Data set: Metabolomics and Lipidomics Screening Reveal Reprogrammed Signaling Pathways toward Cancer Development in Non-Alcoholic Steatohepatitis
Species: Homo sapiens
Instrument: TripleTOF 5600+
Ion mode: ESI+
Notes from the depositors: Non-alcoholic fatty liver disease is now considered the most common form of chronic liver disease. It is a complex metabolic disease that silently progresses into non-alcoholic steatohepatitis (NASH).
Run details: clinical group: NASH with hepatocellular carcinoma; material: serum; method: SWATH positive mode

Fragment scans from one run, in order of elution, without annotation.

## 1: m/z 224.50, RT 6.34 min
m/z intensité
146.0582 10000
118.0632 7803
188.0686 6099
144.0788 4900
143.0710 3821
132.0791 3291
117.0580 2727
115.0527 2634
189.0723 2495
159.0906 2413
142.0631 2297
130.0638 2185
147.0615 2111
170.0587 1970
119.0668 1218
205.0965 1162
91.0533 927
145.0821 775

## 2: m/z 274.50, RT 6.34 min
m/z intensité
149.0215 10000
261.1293 3093
239.1470 2800
253.1254 1926
265.0333 1692
133.0841 1667
150.0246 1267
89.0574 1093
121.0629 807
103.0369 671
207.1194 671
205.0868 587
263.1382 508
270.2766 497
262.1335 483
267.1052 453
254.1298 435
146.0591 408

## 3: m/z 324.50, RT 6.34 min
m/z intensité
265.0356 10000
249.0595 9131
321.1485 6738
305.0612 6133
303.1416 4612
281.0039 3848
263.1545 3738
227.0807 3257
301.1275 3037
309.1123 2998
181.0659 2783
196.1418 2773
286.1491 2727
317.1138 2722
319.1166 2568
130.0605 2465
155.0333 2455
307.1130 2445

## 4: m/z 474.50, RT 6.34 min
m/z intensité
249.0611 10000
265.0347 7808
341.0174 5972
451.2076 3806
445.1177 3801
281.0454 3389
221.0859 2803
446.1237 2769
188.0730 2666
467.1999 2644
342.0197 2595
429.0959 2426
147.0660 2223
465.1942 2106
453.1661 2001
447.1217 1949
250.0654 1945
469.1828 1765

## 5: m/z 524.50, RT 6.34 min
m/z intensité
281.0506 10000
265.0359 8301
282.0515 4421
249.0614 4395
281.0076 3599
513.2025 3025
147.0650 3015
503.1082 2937
221.0841 2517
507.0869 2457
415.0389 2225
505.0881 2075
505.3030 2024
188.0691 1876
341.0247 1863
326.9684 1827
511.1926 1725
514.2084 1674

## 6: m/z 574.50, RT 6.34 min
m/z intensité
569.2966 10000
265.0378 5591
572.2886 5483
281.0114 4700
559.2567 4285
570.3027 3403
433.2104 3381
425.2176 3083
442.2365 3081
205.0976 2644
561.2419 2255
249.0568 2207
557.2296 2164
336.1546 2035
571.2425 1824
571.2999 1820
566.0464 1801
571.3358 1750

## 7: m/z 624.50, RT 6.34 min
m/z intensité
610.1860 10000
611.1898 7329
355.0702 6196
612.1863 4968
611.2960 4431
265.0382 2759
613.2223 2375
281.0113 2310
356.0771 2140
613.1705 1879
221.0884 1646
622.9798 1588
266.9978 1566
602.3191 1562
604.2402 1556
601.2194 1434
447.1577 1235
603.2945 1196

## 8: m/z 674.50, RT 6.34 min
m/z intensité
475.1312 10000
265.0360 9912
249.0622 8848
281.0117 7568
658.4326 6226
491.1050 5356
341.0148 4690
492.1097 4509
664.2975 4424
429.0917 4221
659.2123 4219
430.0916 3962
659.2584 3918
447.1454 3916
658.2958 2949
669.2298 2942
396.9449 2666
665.2378 2625

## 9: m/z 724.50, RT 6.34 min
m/z intensité
589.3045 10000
717.1786 9492
701.2063 7236
265.0340 6226
281.0074 6187
717.3394 4155
719.1959 4026
243.0526 3550
706.3793 3508
549.0834 3398
507.0779 3079
527.0818 2905
475.1327 2869
249.0559 2512
491.1136 2428
590.3030 2212
718.1972 2191
709.3714 2167

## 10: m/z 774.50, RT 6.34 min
m/z intensité
758.2234 10000
765.3359 6353
760.2366 6309
281.0120 6123
767.4213 5605
243.0517 5361
759.1674 5010
265.0316 4841
701.2104 4604
761.2368 4070
751.3336 3667
759.2266 3516
755.9005 3311
740.8837 2913
567.0558 2727
550.0468 2510
491.1210 2241
658.2084 2059

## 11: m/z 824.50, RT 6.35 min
m/z intensité
281.0131 10000
265.0357 5581
549.0790 4688
717.1825 3359
821.9296 2925
807.1843 2576
819.8661 2454
719.1996 2128
282.0136 2019
701.1890 1815
243.0541 1777
819.4033 1630
491.1113 1519
565.0573 1492
623.0139 1414
701.2318 1361
266.0451 1313
822.7963 1300

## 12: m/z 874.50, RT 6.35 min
m/z intensité
243.0506 10000
863.3636 6152
867.0316 5483
852.8148 4758
265.0312 4570
281.0057 3730
843.1343 3379
565.0469 2793
872.8362 2751
872.4000 2749
868.1089 2742
860.6520 2732
854.8864 2722
855.1341 2722
851.4214 2717
469.1198 2532
656.0616 2384
581.0203 2244

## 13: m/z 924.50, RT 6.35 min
m/z intensité
243.0577 10000
909.0006 8359
910.8516 6802
717.1879 5801
281.0117 5713
907.9514 5557
265.0372 5371
733.1591 4749
922.9748 4705
565.0399 4656
909.1646 4324
900.8250 4304
701.1840 3835
719.1727 3323
567.0549 3188
917.8934 3103
906.8964 3083
907.2464 3083

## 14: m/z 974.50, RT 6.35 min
m/z intensité
281.0069 10000
965.4380 7798
972.7534 5591
958.8848 4995
864.0111 4741
959.1252 4441
963.0261 4207
961.0988 4202
959.4708 4199
844.7877 4167
265.0325 3833
243.0504 3660
565.0236 3408
735.1558 3401
552.0757 3369
717.1673 3359
956.4161 3352
971.4985 3352

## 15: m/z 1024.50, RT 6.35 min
m/z intensité
1001.2332 10000
1010.9809 9985
717.1619 5342
1014.4080 5264
281.0140 5029
243.0516 4409
1015.9243 4214
1007.9324 3967
1010.4851 3152
1002.0898 3140
1014.8881 2915
1022.8726 2644
1015.4337 2634
1012.0614 2629
1003.2391 2617
921.6367 2510
1000.7416 2372
1021.5992 2113

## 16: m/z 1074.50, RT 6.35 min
m/z intensité
281.0113 10000
1052.5236 8696
1052.8578 7974
1064.7695 7002
1068.7280 4150
1064.9718 4116
1061.4813 4111
1057.4454 4102
1059.1682 3879
1053.4677 3870
265.0335 3613
1058.8784 3354
1051.8596 3342
1068.4744 3118
1064.2283 3113
1059.3389 3105
1067.8712 3091
1056.8621 3088

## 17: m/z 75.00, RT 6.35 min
m/z intensité
59.0483 10000
61.0326 2651
53.0015 1685
69.0429 1113
60.0445 587
72.0780 535
70.0621 528
51.0232 477
65.0366 413
73.0630 400
58.8742 371
60.0822 366
66.0468 317
56.0473 292
55.0506 290
58.0646 213
53.0387 171
50.0131 110

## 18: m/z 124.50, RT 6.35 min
m/z intensité
118.0866 10000
58.0657 7578
91.0550 3755
117.0585 3489
59.0734 2401
65.0396 2250
59.0499 1718
70.0654 1515
115.0561 1434
73.0654 1371
77.0387 1331
89.0419 1205
119.0874 1113
121.0292 1078
55.0544 991
116.0543 965
109.0144 959
79.0540 925

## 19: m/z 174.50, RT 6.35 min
m/z intensité
118.0655 10000
146.0603 9365
124.0511 7554
143.0736 4780
115.0548 3652
144.0809 3469
117.0579 1937
147.0633 1840
170.0606 1726
91.0553 1488
119.0694 1360
152.0719 1119
110.0618 1017
142.0643 948
116.0578 923
130.0663 664
125.0543 630
120.0822 605

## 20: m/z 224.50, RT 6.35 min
m/z intensité
146.0596 10000
118.0645 7114
188.0708 5708
144.0800 4761
143.0718 3643
132.0806 2971
117.0586 2563
189.0746 2379
159.0921 2335
115.0536 2314
147.0632 2133
130.0648 2039
142.0648 2023
170.0604 1859
205.0994 1261
119.0680 1074
91.0526 853
145.0838 808

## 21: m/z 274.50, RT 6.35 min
m/z intensité
149.0228 10000
261.1319 2793
239.1496 2419
265.0365 1826
253.1288 1499
133.0856 1320
150.0266 1043
205.0870 1021
89.0587 958
207.1234 930
121.0679 766
260.0573 705
103.0397 598
262.1390 484
235.1192 434
131.0694 426
221.1059 369
254.1334 340

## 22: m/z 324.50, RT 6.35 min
m/z intensité
265.0330 10000
249.0624 8237
304.1718 5928
305.0667 5728
305.1284 5552
281.0096 5513
301.1382 5405
307.1157 5190
263.1501 4097
175.0975 3696
306.1226 3633
163.0363 3430
319.1277 3420
321.0998 3235
197.9266 3081
181.0705 3018
196.1443 2993
155.0386 2866

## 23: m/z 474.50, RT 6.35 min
m/z intensité
249.0605 10000
265.0349 8506
445.1186 6909
341.0169 5781
429.0904 4229
446.1189 3647
451.2018 3396
467.1868 3098
281.0115 2957
465.1969 2771
430.0901 2499
221.0834 2312
369.1153 2251
453.1761 2134
205.0963 2096
147.0631 1821
447.1250 1740
343.0141 1550

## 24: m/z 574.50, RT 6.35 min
m/z intensité
572.2900 10000
433.2051 7422
569.2841 6724
442.2404 5654
281.0093 4912
571.2978 4858
265.0319 3560
570.2871 3240
561.2698 3215
559.2491 3203
336.1559 3145
559.1306 2352
434.2162 2336
425.2150 2316
551.5052 2004
565.0464 1954
249.0633 1768
567.0297 1611

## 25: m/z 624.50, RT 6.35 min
m/z intensité
610.1868 10000
355.0713 6416
611.2886 6372
611.1855 5874
612.1871 4641
613.1719 2546
265.0339 2412
356.0670 2336
607.2501 2311
602.3297 2163
613.2717 1805
281.0099 1667
612.2851 1664
221.0859 1479
607.3120 1384
615.2617 1247
603.3130 1241
357.0627 1099

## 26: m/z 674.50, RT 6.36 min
m/z intensité
475.1319 10000
281.0078 9038
249.0587 7798
265.0345 7402
655.3539 6226
658.4373 5723
491.1054 5679
670.3165 5288
666.2537 4585
429.0909 4080
659.2338 3701
652.2687 3665
653.3704 3538
283.0093 3208
665.2480 3037
656.9593 3010
655.0634 3005
341.0220 2898

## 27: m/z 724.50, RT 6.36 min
m/z intensité
589.3096 10000
281.0066 6021
701.2120 5859
717.1854 5728
590.3025 5024
707.3956 4878
265.0351 3362
706.3734 3342
718.1823 3267
507.0765 3091
703.2366 2725
704.1235 2612
702.1835 2529
243.0526 2445
717.2422 2347
249.0620 2233
719.1907 2031
713.3306 1929

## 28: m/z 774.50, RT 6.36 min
m/z intensité
265.0366 10000
281.0086 9692
767.4142 6523
717.1796 6499
756.8633 6494
751.4742 6274
766.4483 6113
758.2274 5703
760.2578 5479
701.2043 4893
491.1053 4578
761.2319 4260
750.4498 4033
580.9807 3884
283.0057 3857
243.0486 3801
771.1711 3662
282.0218 3450

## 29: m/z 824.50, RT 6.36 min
m/z intensité
281.0123 10000
805.3135 5562
243.0551 5225
803.4186 5127
565.0427 5000
820.3977 4951
265.0397 4736
549.0710 4231
813.6462 3286
581.0397 2957
800.8591 2874
809.1000 2668
607.0237 2484
717.1425 2324
717.1949 2314
702.2189 2308
816.8277 2058
812.4181 2053

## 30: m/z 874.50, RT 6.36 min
m/z intensité
281.0072 10000
717.1659 4512
243.0558 4155
859.2476 4133
855.8376 4124
578.5178 4043
265.0346 3904
733.1403 3840
565.0472 3779
871.3654 3640
867.0371 3633
863.3842 3384
855.4935 3118
864.8036 3110
579.5212 2969
549.0532 2698
864.9573 2590
859.0117 2583
